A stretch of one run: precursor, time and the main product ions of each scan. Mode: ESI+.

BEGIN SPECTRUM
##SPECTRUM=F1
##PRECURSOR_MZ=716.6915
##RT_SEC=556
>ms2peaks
59.063 = 35
184.073 = 7
360.352 = 7
369.353 = 7
579.529 = 16
640.625 = 65
647.573 = 38
694.537 = 2
703.550 = 33
703.691 = 100
716.690 = 33
END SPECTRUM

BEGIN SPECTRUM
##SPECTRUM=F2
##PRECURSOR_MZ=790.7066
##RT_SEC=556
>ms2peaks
102.128 = 11
184.071 = 13
360.350 = 9
367.336 = 2
369.350 = 8
370.346 = 4
579.531 = 24
640.626 = 81
647.571 = 47
694.530 = 4
703.552 = 39
703.649 = 2
703.695 = 100
703.739 = 2
716.689 = 54
766.569 = 11
766.591 = 2
766.667 = 82
766.785 = 3
790.703 = 13
END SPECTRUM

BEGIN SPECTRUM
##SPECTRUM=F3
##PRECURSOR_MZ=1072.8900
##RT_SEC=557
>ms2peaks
367.335 = 20
369.350 = 33
391.283 = 11
575.502 = 2
613.479 = 5
647.573 = 14
682.610 = 10
869.719 = 11
886.742 = 6
895.732 = 100
1072.884 = 16
END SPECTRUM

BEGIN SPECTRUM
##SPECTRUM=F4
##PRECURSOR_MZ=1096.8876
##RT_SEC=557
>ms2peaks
149.022 = 2
279.158 = 2
279.230 = 2
303.230 = 2
367.335 = 36
369.350 = 100
391.282 = 18
413.264 = 3
414.268 = 3
613.474 = 3
647.572 = 26
664.599 = 2
671.571 = 15
681.624 = 2
682.609 = 15
706.607 = 11
869.716 = 7
886.733 = 3
895.728 = 66
1072.886 = 29
1096.881 = 7
END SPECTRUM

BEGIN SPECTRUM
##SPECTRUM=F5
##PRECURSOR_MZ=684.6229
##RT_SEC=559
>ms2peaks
280.236 = 2
367.336 = 8
368.339 = 19
369.350 = 48
370.356 = 80
371.359 = 55
649.581 = 29
680.621 = 100
684.621 = 9
END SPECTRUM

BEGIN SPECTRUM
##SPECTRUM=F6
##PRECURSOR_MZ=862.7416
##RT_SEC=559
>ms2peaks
259.205 = 2
313.276 = 1
367.335 = 6
368.338 = 11
369.350 = 35
370.355 = 58
371.359 = 40
523.472 = 1
549.487 = 7
551.503 = 7
563.466 = 18
565.482 = 16
571.474 = 3
575.505 = 16
577.520 = 5
589.483 = 21
591.496 = 9
603.538 = 1
617.511 = 3
649.582 = 28
680.621 = 13
684.545 = 2
684.621 = 8
761.585 = 2
827.712 = 18
845.719 = 12
862.747 = 100
END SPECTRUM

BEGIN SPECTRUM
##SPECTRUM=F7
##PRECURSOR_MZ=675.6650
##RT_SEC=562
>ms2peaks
360.351 = 48
638.577 = 2
640.625 = 100
641.911 = 2
642.279 = 5
658.638 = 4
675.664 = 19
END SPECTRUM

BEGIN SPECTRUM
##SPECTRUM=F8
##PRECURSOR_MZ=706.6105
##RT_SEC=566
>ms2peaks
184.073 = 2
319.227 = 5
369.350 = 21
370.356 = 3
647.573 = 3
671.572 = 3
687.567 = 100
703.550 = 11
703.689 = 4
706.609 = 3
END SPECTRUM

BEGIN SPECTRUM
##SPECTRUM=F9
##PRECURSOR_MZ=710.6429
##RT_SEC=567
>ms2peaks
161.132 = 2
277.215 = 2
295.226 = 6
367.335 = 11
369.351 = 100
370.354 = 7
371.358 = 5
647.578 = 3
663.571 = 3
673.588 = 13
675.592 = 3
687.567 = 37
692.635 = 3
703.548 = 4
708.626 = 52
710.640 = 61
END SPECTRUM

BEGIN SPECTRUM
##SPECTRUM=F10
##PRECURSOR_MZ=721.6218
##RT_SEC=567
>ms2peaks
59.063 = 14
295.226 = 1
367.338 = 2
369.352 = 19
370.355 = 3
371.358 = 1
647.572 = 1
673.590 = 3
675.593 = 1
687.566 = 8
692.632 = 1
703.542 = 1
708.624 = 11
710.554 = 4
710.638 = 19
721.623 = 100
END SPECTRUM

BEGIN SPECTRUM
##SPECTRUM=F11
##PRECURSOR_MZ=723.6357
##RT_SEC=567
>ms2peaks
59.063 = 13
369.352 = 9
687.563 = 5
708.626 = 7
710.637 = 15
721.622 = 100
723.633 = 54
END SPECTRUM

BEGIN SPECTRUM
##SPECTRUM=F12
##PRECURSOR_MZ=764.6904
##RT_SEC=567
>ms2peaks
102.129 = 42
184.073 = 2
369.351 = 4
673.591 = 1
687.565 = 4
708.629 = 5
710.556 = 2
710.644 = 10
721.619 = 67
723.631 = 59
745.618 = 17
764.688 = 100
END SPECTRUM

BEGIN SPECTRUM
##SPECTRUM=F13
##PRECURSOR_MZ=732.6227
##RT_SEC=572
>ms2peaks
317.208 = 11
369.350 = 12
663.569 = 4
685.550 = 100
732.619 = 9
END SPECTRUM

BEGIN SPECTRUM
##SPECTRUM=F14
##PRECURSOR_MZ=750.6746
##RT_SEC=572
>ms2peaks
88.113 = 17
184.073 = 1
317.208 = 1
369.350 = 4
663.570 = 1
685.550 = 24
732.548 = 2
732.620 = 4
732.692 = 1
748.280 = 1
750.672 = 100
END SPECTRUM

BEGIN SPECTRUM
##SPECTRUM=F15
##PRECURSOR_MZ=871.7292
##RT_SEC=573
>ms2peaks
184.071 = 5
277.216 = 2
547.470 = 12
549.487 = 8
575.503 = 2
577.520 = 4
589.482 = 3
615.495 = 5
685.548 = 9
750.554 = 4
750.671 = 100
784.582 = 4
841.682 = 3
858.580 = 6
858.719 = 46
END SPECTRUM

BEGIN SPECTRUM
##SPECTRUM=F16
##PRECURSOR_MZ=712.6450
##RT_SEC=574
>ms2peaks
147.117 = 2
161.132 = 4
175.152 = 2
215.171 = 3
269.153 = 3
271.227 = 5
363.171 = 9
369.351 = 100
397.370 = 5
419.224 = 4
430.370 = 4
439.379 = 11
475.298 = 4
492.405 = 32
492.438 = 4
551.504 = 6
607.562 = 6
656.361 = 5
656.585 = 24
712.637 = 70
END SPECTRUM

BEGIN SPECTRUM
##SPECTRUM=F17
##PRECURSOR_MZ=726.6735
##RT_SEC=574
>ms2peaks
59.062 = 4
88.112 = 11
147.115 = 2
161.130 = 2
203.174 = 2
243.207 = 3
243.239 = 2
271.221 = 9
367.336 = 5
369.351 = 100
411.338 = 13
411.355 = 6
415.392 = 3
439.374 = 27
464.379 = 2
467.407 = 20
475.288 = 5
481.439 = 2
492.407 = 25
492.438 = 3
495.439 = 19
523.486 = 5
551.504 = 11
591.377 = 5
639.562 = 7
656.567 = 4
656.598 = 9
712.561 = 30
712.641 = 53
712.685 = 5
726.675 = 28
END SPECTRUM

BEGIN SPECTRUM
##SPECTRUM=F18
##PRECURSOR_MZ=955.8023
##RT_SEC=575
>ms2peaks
59.063 = 3
261.221 = 4
599.501 = 6
600.505 = 13
601.517 = 6
602.521 = 10
605.547 = 5
606.554 = 9
758.570 = 6
784.583 = 6
786.597 = 23
801.681 = 9
813.612 = 5
813.681 = 25
866.769 = 5
884.776 = 85
919.734 = 100
919.807 = 38
920.774 = 4
955.804 = 74
END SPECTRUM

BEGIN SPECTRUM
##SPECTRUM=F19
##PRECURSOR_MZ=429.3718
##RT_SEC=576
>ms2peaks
149.023 = 100
165.091 = 2
167.033 = 10
191.069 = 3
209.081 = 3
279.159 = 6
383.330 = 10
391.282 = 13
429.369 = 5
END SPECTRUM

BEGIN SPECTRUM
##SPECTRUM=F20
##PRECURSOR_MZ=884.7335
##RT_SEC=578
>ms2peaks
184.073 = 4
369.350 = 2
478.388 = 4
519.435 = 3
543.441 = 9
545.456 = 10
547.471 = 8
569.458 = 4
573.485 = 16
575.500 = 17
577.520 = 3
579.533 = 10
595.473 = 5
597.489 = 6
599.500 = 10
601.521 = 2
689.575 = 4
738.661 = 6
782.567 = 47
823.677 = 8
840.705 = 100
867.707 = 5
END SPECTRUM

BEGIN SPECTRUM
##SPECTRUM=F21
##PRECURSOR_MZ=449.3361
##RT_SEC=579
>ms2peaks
59.063 = 100
130.160 = 7
149.022 = 45
167.035 = 5
176.027 = 3
177.010 = 2
177.045 = 8
195.017 = 17
195.051 = 9
195.070 = 2
209.078 = 3
217.075 = 3
219.057 = 14
219.090 = 6
237.066 = 4
237.099 = 4
279.093 = 14
279.112 = 6
279.158 = 4
391.286 = 9
436.342 = 20
449.340 = 17
END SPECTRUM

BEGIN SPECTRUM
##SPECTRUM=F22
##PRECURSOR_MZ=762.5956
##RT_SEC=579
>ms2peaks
125.001 = 3
130.162 = 5
149.022 = 25
152.047 = 1
167.031 = 7
173.052 = 3
177.005 = 2
177.043 = 6
177.125 = 2
184.073 = 36
185.065 = 2
185.077 = 2
186.075 = 1
191.069 = 1
195.017 = 10
195.056 = 4
209.081 = 4
219.058 = 8
219.090 = 8
235.056 = 2
237.012 = 1
237.065 = 5
237.103 = 3
279.092 = 12
279.110 = 3
279.132 = 2
279.157 = 5
391.278 = 8
391.294 = 1
436.339 = 6
449.327 = 2
449.346 = 11
449.375 = 3
579.563 = 2
762.601 = 100
END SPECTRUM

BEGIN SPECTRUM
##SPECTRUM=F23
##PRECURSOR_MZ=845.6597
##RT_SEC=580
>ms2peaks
184.073 = 34
436.341 = 2
625.510 = 5
627.526 = 4
749.509 = 4
751.519 = 2
751.573 = 2
758.569 = 12
762.594 = 26
762.635 = 3
787.603 = 67
787.664 = 29
808.577 = 46
808.661 = 2
810.598 = 100
845.662 = 84
END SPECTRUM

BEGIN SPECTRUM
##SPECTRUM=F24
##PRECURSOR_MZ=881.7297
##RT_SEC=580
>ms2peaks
184.073 = 27
577.520 = 2
625.520 = 2
749.498 = 3
758.572 = 9
762.598 = 15
787.604 = 27
787.665 = 9
808.583 = 19
808.635 = 3
809.557 = 3
810.602 = 43
828.777 = 3
845.544 = 2
845.664 = 60
845.747 = 4
856.565 = 3
856.714 = 100
881.722 = 59
END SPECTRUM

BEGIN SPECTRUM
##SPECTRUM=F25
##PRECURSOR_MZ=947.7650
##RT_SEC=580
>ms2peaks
243.209 = 1
261.222 = 3
317.250 = 1
597.488 = 1
598.496 = 1
599.501 = 19
601.519 = 9
603.531 = 1
605.549 = 7
619.521 = 1
623.500 = 1
627.527 = 1
758.571 = 1
762.603 = 1
787.602 = 2
808.581 = 1
810.602 = 3
845.659 = 4
856.712 = 8
865.768 = 3
881.721 = 7
883.773 = 37
893.722 = 2
910.748 = 16
912.807 = 2
918.805 = 32
947.767 = 100
END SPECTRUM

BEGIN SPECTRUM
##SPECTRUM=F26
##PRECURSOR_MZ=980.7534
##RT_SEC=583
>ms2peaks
291.231 = 10
347.257 = 2
545.458 = 4
547.469 = 2
569.454 = 5
571.470 = 5
573.487 = 4
575.503 = 7
577.516 = 10
579.528 = 3
589.480 = 2
591.496 = 15
595.469 = 3
599.501 = 4
603.534 = 6
617.512 = 12
655.490 = 11
831.710 = 3
849.697 = 5
855.743 = 3
866.720 = 54
873.745 = 11
890.594 = 2
890.775 = 65
963.726 = 100
980.751 = 48
END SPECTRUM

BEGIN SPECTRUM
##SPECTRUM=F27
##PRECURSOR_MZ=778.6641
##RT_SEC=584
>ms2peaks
184.073 = 15
413.265 = 5
491.340 = 3
743.620 = 9
758.568 = 100
761.628 = 3
END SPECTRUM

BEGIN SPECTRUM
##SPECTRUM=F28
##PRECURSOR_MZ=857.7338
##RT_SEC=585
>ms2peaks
59.062 = 3
184.072 = 2
817.707 = 13
821.661 = 100
857.725 = 32
END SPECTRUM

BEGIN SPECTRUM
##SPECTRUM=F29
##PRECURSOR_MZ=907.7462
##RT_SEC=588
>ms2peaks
571.472 = 2
573.488 = 4
595.469 = 2
597.486 = 4
875.704 = 3
887.748 = 4
892.733 = 45
897.692 = 100
907.754 = 16
END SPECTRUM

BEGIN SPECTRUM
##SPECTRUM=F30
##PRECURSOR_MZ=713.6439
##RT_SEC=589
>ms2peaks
137.099 = 2
149.023 = 6
149.095 = 2
165.089 = 12
177.006 = 2
177.045 = 4
177.090 = 7
191.100 = 2
195.017 = 10
195.054 = 7
205.115 = 2
209.081 = 5
219.059 = 15
219.136 = 6
233.153 = 3
237.066 = 5
237.097 = 3
279.093 = 9
279.148 = 4
345.271 = 2
429.367 = 50
478.386 = 100
713.643 = 29
END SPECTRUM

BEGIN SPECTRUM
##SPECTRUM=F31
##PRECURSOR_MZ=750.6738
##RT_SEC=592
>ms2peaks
88.113 = 30
161.135 = 3
203.175 = 2
239.234 = 3
277.214 = 6
295.224 = 17
350.355 = 2
369.350 = 100
439.377 = 7
467.414 = 16
495.259 = 2
495.440 = 10
523.470 = 10
551.329 = 5
551.508 = 2
579.532 = 9
607.389 = 4
663.447 = 13
663.567 = 34
680.487 = 2
680.622 = 12
680.659 = 2
721.470 = 12
721.569 = 3
721.624 = 72
740.604 = 2
740.671 = 34
750.671 = 60
END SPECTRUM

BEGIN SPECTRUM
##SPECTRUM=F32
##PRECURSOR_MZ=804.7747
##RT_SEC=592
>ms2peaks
184.072 = 2
295.226 = 3
369.351 = 20
413.266 = 2
414.267 = 3
465.394 = 2
467.408 = 32
493.423 = 38
495.440 = 15
507.441 = 5
509.449 = 2
521.453 = 16
522.523 = 4
523.471 = 8
531.437 = 2
533.456 = 2
547.469 = 3
549.487 = 16
551.502 = 12
559.475 = 2
575.498 = 3
577.518 = 19
603.534 = 2
663.452 = 4
663.567 = 11
680.620 = 5
721.621 = 22
740.586 = 2
740.671 = 11
750.552 = 10
750.675 = 29
766.560 = 5
766.592 = 3
766.690 = 100
786.771 = 4
804.775 = 13
END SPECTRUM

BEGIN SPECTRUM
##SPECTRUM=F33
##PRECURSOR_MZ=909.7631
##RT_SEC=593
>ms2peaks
59.063 = 6
602.523 = 3
873.692 = 100
889.664 = 16
889.754 = 2
889.794 = 4
909.764 = 45
END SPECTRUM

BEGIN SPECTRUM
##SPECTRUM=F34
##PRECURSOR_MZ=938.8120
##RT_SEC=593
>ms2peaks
88.113 = 17
317.208 = 2
577.514 = 5
599.501 = 5
601.517 = 63
602.524 = 2
603.533 = 15
613.481 = 3
615.502 = 3
625.518 = 3
627.535 = 8
873.690 = 50
877.724 = 2
889.666 = 7
889.754 = 3
895.743 = 13
900.767 = 2
909.763 = 33
912.764 = 86
917.601 = 3
917.715 = 81
917.790 = 9
917.892 = 2
918.758 = 2
921.758 = 3
938.807 = 100
END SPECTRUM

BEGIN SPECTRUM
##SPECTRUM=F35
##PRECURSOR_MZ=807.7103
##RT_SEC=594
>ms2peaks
493.424 = 6
495.439 = 12
519.439 = 12
521.453 = 6
547.470 = 12
549.484 = 2
575.501 = 11
577.512 = 4
792.705 = 48
797.659 = 100
807.706 = 13
END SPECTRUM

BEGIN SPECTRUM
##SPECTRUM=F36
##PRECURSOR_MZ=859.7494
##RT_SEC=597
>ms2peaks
59.062 = 9
184.073 = 3
559.469 = 15
561.484 = 14
573.485 = 3
575.497 = 2
585.491 = 2
597.482 = 8
599.501 = 15
601.516 = 2
839.709 = 7
849.692 = 100
856.735 = 79
859.746 = 53
END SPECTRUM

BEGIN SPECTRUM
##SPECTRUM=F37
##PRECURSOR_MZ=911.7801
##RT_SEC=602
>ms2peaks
59.063 = 11
598.492 = 2
599.496 = 7
600.503 = 14
601.508 = 16
602.519 = 2
603.526 = 3
875.703 = 9
880.720 = 3
881.747 = 9
898.779 = 86
911.780 = 100
END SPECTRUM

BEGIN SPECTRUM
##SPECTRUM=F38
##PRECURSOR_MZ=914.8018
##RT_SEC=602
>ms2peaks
88.113 = 8
599.497 = 2
600.504 = 3
601.513 = 8
603.534 = 60
615.500 = 3
875.701 = 3
881.747 = 3
897.754 = 11
898.779 = 30
911.779 = 60
914.793 = 100
END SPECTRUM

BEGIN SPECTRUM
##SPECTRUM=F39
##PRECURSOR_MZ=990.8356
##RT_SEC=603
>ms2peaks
88.113 = 6
876.718 = 3
920.769 = 8
940.827 = 100
961.695 = 7
961.794 = 47
990.843 = 35
END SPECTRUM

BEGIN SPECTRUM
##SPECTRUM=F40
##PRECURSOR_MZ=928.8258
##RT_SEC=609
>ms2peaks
88.112 = 4
549.485 = 9
573.486 = 6
575.500 = 9
597.483 = 3
599.499 = 3
621.486 = 5
623.502 = 3
863.706 = 8
877.722 = 6
894.750 = 100
928.818 = 35
END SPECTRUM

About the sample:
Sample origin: Homo sapiens
Material: plasma
Data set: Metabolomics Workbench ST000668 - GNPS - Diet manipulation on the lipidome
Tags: Metabolomics Workbench, ST000668, MS analysis
Accession: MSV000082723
